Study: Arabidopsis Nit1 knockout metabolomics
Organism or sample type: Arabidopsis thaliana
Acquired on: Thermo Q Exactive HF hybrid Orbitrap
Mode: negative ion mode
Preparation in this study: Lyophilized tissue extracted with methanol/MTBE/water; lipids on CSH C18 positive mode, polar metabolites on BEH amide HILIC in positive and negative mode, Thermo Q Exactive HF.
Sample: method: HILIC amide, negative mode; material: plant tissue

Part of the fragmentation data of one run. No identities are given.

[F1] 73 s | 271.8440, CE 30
126.904 [100]  254.817 [10]  271.844 [11]

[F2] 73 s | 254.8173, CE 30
115.002 [2]  126.904 [100]  175.024 [14]  254.817 [15]

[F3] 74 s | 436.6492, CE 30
126.904 [100]

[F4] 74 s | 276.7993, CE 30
126.904 [67]  276.799 [100]

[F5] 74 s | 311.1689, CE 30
183.011 [6]  311.169 [100]

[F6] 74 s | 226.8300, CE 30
99.925 [33]  226.830 [100]

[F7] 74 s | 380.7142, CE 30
126.904 [100]  380.714 [18]

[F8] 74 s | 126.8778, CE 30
126.881 [1]  126.904 [100]  126.933 [1]

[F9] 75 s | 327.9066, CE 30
126.904 [100]  214.577 [2]

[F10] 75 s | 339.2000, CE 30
183.011 [1]  184.020 [2]  339.200 [100]

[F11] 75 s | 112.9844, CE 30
68.994 [100]  112.984 [4]

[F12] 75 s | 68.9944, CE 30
68.994 [100]

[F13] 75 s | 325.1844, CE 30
183.011 [1]  184.019 [2]  325.184 [100]

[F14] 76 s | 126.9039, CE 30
126.881 [1]  126.904 [100]  126.934 [1]  127.039 [1]

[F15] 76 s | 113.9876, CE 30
68.994 [100]  69.998 [94]  113.988 [10]

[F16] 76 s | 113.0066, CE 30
68.994 [100]

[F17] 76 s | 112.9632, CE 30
68.994 [100]

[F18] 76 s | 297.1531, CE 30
183.011 [5]  184.020 [1]  297.153 [100]

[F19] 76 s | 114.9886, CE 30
68.994 [100]  69.998 [4]  71.049 [4]  114.988 [5]

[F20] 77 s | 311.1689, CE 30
183.012 [2]  184.019 [3]  311.169 [100]

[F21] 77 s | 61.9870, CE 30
61.987 [100]

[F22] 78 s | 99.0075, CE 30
53.002 [5]  68.997 [2]  71.013 [100]  99.008 [11]

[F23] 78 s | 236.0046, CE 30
61.987 [100]  79.956 [3]

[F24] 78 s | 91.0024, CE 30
54.682 [100]  63.586 [85]  64.346 [90]  67.065 [86]  74.437 [93]

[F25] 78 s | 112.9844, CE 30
68.994 [100]  112.984 [5]

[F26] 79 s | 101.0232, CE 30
71.012 [18]  72.992 [25]  73.028 [39]  83.013 [20]  101.023 [100]

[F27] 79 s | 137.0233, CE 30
93.033 [100]  137.023 [29]

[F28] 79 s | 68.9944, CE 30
68.994 [100]

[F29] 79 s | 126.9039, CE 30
79.956 [1]  80.964 [1]  126.904 [100]

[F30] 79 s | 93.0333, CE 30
65.038 [2]  81.921 [1]  93.033 [100]

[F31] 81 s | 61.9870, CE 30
61.987 [100]

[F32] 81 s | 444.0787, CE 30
61.987 [100]

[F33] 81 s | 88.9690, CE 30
60.974 [47]  88.969 [100]

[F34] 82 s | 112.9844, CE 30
68.994 [100]  112.984 [4]

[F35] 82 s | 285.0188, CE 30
79.956 [11]  82.953 [6]  95.951 [4]  96.959 [100]  285.019 [68]

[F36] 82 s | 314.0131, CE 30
68.994 [32]  72.992 [8]  99.008 [4]  112.984 [100]  117.018 [9]  173.008 [7]  200.019 [2]

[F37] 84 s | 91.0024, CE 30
52.795 [90]  56.179 [100]

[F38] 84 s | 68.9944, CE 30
68.994 [100]

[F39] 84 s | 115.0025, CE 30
68.995 [12]  71.013 [100]  115.002 [73]

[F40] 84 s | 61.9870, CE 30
61.987 [100]

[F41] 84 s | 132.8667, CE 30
71.012 [1]  115.003 [1]  132.867 [100]

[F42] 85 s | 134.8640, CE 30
134.864 [100]  134.894 [2]

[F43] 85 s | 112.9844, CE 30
68.994 [100]  112.984 [4]

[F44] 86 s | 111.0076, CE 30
55.018 [13]  83.013 [81]  84.988 [11]  111.007 [100]

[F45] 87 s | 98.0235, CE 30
97.930 [9]  98.024 [100]

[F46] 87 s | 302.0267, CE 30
61.987 [100]  65.013 [2]  239.030 [4]

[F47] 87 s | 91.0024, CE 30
84.163 [100]

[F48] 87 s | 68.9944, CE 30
54.954 [1]  57.360 [1]  63.315 [1]  64.411 [1]  68.994 [100]

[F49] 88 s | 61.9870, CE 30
61.987 [100]

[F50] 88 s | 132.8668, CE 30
115.003 [5]  132.867 [100]

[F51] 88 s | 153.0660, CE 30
57.427 [76]  88.396 [80]  95.460 [88]  153.066 [100]

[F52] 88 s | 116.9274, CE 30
59.013 [1]  69.021 [1]  73.028 [8]  99.925 [19]  116.927 [100]

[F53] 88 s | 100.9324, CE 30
59.012 [2]  73.028 [4]  100.932 [100]

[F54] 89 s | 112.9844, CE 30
55.018 [2]  68.994 [100]  85.028 [11]  112.984 [3]

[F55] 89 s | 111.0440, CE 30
51.537 [8]  52.096 [9]  80.207 [8]  83.012 [16]  90.212 [9]  94.857 [9]  111.044 [100]

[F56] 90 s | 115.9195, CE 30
56.923 [20]  81.898 [20]  115.920 [100]

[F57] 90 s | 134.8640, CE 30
134.864 [100]  134.894 [38]

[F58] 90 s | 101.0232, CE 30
54.898 [20]  57.033 [27]  58.033 [19]  59.013 [28]  65.095 [20]  73.028 [47]  101.023 [100]

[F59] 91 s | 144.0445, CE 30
144.017 [1]  144.044 [100]  144.079 [1]

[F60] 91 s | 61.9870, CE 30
61.987 [100]

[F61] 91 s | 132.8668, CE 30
71.013 [2]  115.002 [3]  132.867 [100]

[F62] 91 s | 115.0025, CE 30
71.013 [100]  97.929 [5]  115.003 [13]

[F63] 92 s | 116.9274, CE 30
59.013 [21]  71.049 [1]  73.028 [7]  99.925 [19]  116.927 [100]

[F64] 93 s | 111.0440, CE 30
62.996 [37]  83.013 [100]  85.018 [43]  111.044 [71]

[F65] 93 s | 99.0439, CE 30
71.013 [100]

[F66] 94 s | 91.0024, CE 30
56.049 [87]  60.234 [91]  70.556 [86]  73.496 [100]  85.651 [99]

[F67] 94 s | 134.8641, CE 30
98.993 [1]  134.864 [100]

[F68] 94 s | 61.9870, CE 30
61.987 [100]

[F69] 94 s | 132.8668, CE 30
71.013 [2]  115.002 [4]  132.867 [100]

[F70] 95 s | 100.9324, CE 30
59.013 [1]  73.028 [2]  100.932 [100]

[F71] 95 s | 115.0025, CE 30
59.529 [3]  71.013 [100]  101.199 [2]  115.003 [11]

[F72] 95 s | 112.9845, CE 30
68.994 [100]  85.028 [2]  112.985 [3]

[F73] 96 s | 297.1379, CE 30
74.283 [1]  96.959 [19]  297.138 [100]

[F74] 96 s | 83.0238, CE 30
66.958 [14]  83.024 [100]

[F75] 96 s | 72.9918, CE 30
50.697 [4]  51.380 [4]  53.270 [4]  54.206 [4]  60.014 [4]  61.056 [4]  61.906 [4]  64.744 [4]  65.695 [4]  72.992 [100]

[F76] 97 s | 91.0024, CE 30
54.685 [83]  86.293 [100]

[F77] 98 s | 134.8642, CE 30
134.864 [100]  134.893 [5]

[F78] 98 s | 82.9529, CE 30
66.958 [7]  82.953 [100]

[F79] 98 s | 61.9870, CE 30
61.987 [100]

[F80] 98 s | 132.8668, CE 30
132.867 [100]  132.891 [1]

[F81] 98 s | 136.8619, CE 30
93.034 [5]  93.044 [3]  136.862 [100]

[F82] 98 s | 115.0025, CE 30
71.013 [100]  115.003 [11]

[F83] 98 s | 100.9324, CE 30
59.013 [5]  73.028 [14]  100.932 [100]

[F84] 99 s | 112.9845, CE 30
68.994 [100]  80.890 [3]  85.028 [5]  112.985 [4]

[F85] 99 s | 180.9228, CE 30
83.024 [100]  92.919 [2]  112.921 [16]  138.912 [5]  166.027 [4]  180.923 [50]

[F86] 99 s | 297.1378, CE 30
74.283 [1]  96.959 [21]  297.138 [100]

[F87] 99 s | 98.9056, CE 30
65.002 [1]  71.013 [10]  97.035 [1]  98.906 [100]

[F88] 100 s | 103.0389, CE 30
73.028 [100]  103.039 [12]

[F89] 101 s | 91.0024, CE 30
54.992 [96]  72.827 [100]  73.459 [97]

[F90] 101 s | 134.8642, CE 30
134.832 [1]  134.864 [100]  134.893 [6]

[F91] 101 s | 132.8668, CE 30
115.003 [1]  132.867 [100]

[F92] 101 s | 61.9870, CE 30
61.987 [100]

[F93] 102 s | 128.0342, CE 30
128.034 [100]

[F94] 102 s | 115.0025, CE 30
71.013 [100]  115.002 [12]

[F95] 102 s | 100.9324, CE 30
51.906 [1]  73.028 [5]  100.932 [100]

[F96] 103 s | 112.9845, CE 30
58.746 [4]  61.066 [3]  68.499 [3]  68.994 [100]  71.638 [3]  112.984 [4]

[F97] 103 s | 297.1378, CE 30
96.959 [22]  297.138 [100]

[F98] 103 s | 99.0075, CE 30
71.013 [100]  99.008 [16]

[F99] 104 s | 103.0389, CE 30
61.977 [8]  73.028 [100]  99.091 [9]  103.039 [17]

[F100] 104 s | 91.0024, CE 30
52.677 [99]  55.387 [100]

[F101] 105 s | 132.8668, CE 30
71.012 [1]  83.894 [1]  89.040 [1]  115.002 [3]  132.867 [100]

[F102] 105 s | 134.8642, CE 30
61.010 [1]  83.946 [1]  134.864 [100]

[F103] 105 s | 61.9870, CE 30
61.987 [100]

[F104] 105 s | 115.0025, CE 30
71.013 [100]  109.954 [2]  115.003 [11]

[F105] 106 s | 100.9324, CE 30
72.044 [1]  73.028 [4]  100.932 [100]

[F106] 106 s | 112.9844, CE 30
50.251 [3]  51.436 [4]  55.006 [3]  68.994 [100]  75.061 [4]  84.509 [4]

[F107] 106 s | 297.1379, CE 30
82.964 [1]  96.959 [21]  151.122 [1]  175.169 [1]  297.138 [100]

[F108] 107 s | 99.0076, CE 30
71.013 [100]  99.008 [12]

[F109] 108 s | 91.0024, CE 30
53.244 [100]  83.432 [86]

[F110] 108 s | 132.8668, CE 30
60.015 [1]  98.991 [1]  115.003 [3]  132.867 [100]

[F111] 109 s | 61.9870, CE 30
61.987 [100]

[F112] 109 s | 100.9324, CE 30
54.922 [1]  55.940 [1]  59.012 [2]  73.028 [3]  100.932 [100]

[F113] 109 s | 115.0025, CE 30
50.646 [4]  51.277 [4]  71.013 [100]  115.003 [10]

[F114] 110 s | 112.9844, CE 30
62.965 [3]  68.994 [100]  91.024 [3]  97.929 [7]  112.985 [3]

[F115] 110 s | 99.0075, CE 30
71.013 [100]  87.004 [6]  99.008 [15]

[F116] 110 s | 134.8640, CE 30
75.007 [1]  134.864 [100]

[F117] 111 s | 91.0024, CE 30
82.774 [100]

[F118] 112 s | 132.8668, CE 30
54.896 [1]  71.013 [1]  115.003 [3]  132.867 [100]
